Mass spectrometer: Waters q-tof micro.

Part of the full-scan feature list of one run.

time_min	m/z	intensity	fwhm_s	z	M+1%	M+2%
4.97	764.556	3.5e3	4	-	-	-
4.97	710.593	2.1e3	2	-	-	-
4.97	765.548	1.5e3	3	-	-	-
4.97	339.290	1.4e3	4	-	-	-
4.97	684.556	4.9e3	3	1	40	18
4.97	757.624	3.2e3	3	-	-	-
4.97	782.613	2.3e3	2	-	-	-
4.97	815.548	1.9e3	2	-	-	-
4.97	824.554	1.9e3	3	-	-	-
4.97	685.576	1.7e3	2	-	-	-
4.97	934.640	1.6e3	2	-	-	-
4.97	848.670	1.6e3	1	-	-	-
4.98	537.534	6.2e3	2	1	42	-
4.98	810.602	5.6e3	2	-	-	-
4.98	784.622	4.4e3	2	1	53	-
4.98	809.585	5.5e3	4	-	-	-
4.98	810.590	4.6e3	4	-	-	-
4.98	842.586	3.0e3	3	-	-	-
4.98	392.295	2.5e3	1	-	-	-
4.98	508.281	1.7e3	2	-	-	-
4.98	846.630	6.0e3	4	-	-	-
4.98	860.616	5.2e3	3	-	-	-
4.98	858.603	4.7e3	2	-	-	-
4.98	635.541	3.6e3	2	1	61	-
4.98	788.527	2.7e3	4	1	77	-
4.98	385.275	1.7e3	2	-	-	-
4.98	815.525	1.5e3	1	-	-	-
4.98	843.605	1.4e3	3	-	-	-
4.99	858.590	3.5e3	2	1	51	-
4.99	708.511	1.9e3	1	-	-	-
4.99	844.629	1.9e3	4	-	-	-
4.99	876.647	1.6e3	5	1	82	-
4.99	634.547	1.3e3	3	-	-	-
4.99	793.588	3.6e3	3	-	-	-
4.99	637.556	2.0e3	3	-	-	-
4.99	490.497	2.0e3	2	-	-	-
4.99	630.552	1.7e3	4	-	-	-
5.00	809.649	8.1e3	7	-	-	-
5.00	847.633	3.1e3	3	-	-	-
5.00	807.573	2.4e3	3	-	-	-
5.00	606.557	1.9e3	3	-	-	-
5.00	785.602	1.5e3	1	-	-	-
5.00	392.289	1.4e3	1	-	-	-
5.00	365.263	1.4e3	4	-	-	-
5.00	829.680	1.7e3	1	-	-	-
5.00	765.560	1.7e3	2	-	-	-
5.00	390.274	1.7e3	3	-	-	-
5.01	850.631	6.8e3	4	-	-	-
5.01	389.305	5.4e3	3	1	34	-
5.01	796.513	1.7e3	3	-	-	-
5.01	364.263	1.0e4	3	-	-	-
5.01	512.314	8.7e3	3	1	30	-
5.01	562.517	5.0e3	3	-	-	-
5.01	850.572	3.4e3	4	1	52	-
5.01	870.665	1.5e3	3	-	-	-
5.02	522.522	1.8e3	3	-	-	-
5.03	793.549	1.7e3	4	-	-	-
5.03	757.551	1.3e3	3	-	-	-
5.03	810.626	3.6e3	2	-	-	-
5.03	813.540	2.7e3	7	-	-	-
5.03	764.547	2.3e3	2	-	-	-
5.03	852.631	1.7e3	3	-	-	-
5.04	759.613	2.1e3	3	-	-	-
5.04	762.526	2.1e3	2	-	-	-
5.04	785.630	2.1e3	1	-	-	-
5.04	808.574	3.9e3	2	-	-	-
5.05	842.583	2.1e3	2	-	-	-
5.05	837.545	1.6e3	4	-	-	-
5.05	799.583	1.3e3	3	-	-	-
5.05	860.614	8.9e3	3	-	-	-
5.05	788.538	3.2e3	5	1	51	-
5.05	810.646	2.7e3	2	-	-	-
5.05	876.588	1.9e3	3	1	68	-
5.05	762.512	1.7e3	1	-	-	-
5.05	804.643	1.4e3	2	-	-	-
5.05	804.620	2.5e3	3	-	-	-
5.05	786.532	2.4e3	2	-	-	-
5.05	798.663	2.3e3	2	1	26	-
5.06	846.605	4.3e3	3	1	51	-
5.06	890.583	1.8e3	3	1	45	-
5.06	886.619	1.5e3	2	-	-	-
5.06	861.619	5.2e3	3	1	50	-
5.06	606.550	1.5e3	3	-	-	-
5.06	864.564	3.1e3	2	1	63	-
5.06	836.544	3.0e3	1	-	-	-
5.06	703.582	1.5e3	5	-	-	-
5.07	798.589	6.6e3	3	-	-	-
5.07	766.532	5.7e3	2	-	-	-
5.07	836.599	5.7e3	2	-	-	-
5.07	814.550	2.9e3	3	-	-	-
5.07	842.574	2.7e3	2	1	41	-
5.07	812.538	5.4e3	8	-	-	-
5.07	832.649	2.4e3	2	1	53	-
5.07	763.594	1.5e3	3	-	-	-
5.07	804.635	1.4e3	2	-	-	-
5.08	848.649	5.3e3	3	1	53	-
5.08	706.537	2.3e3	4	1	56	-
5.08	810.582	2.1e3	2	-	-	-
5.08	1155.879	1.5e3	2	1	66	-
5.09	889.647	3.9e3	2	-	-	-
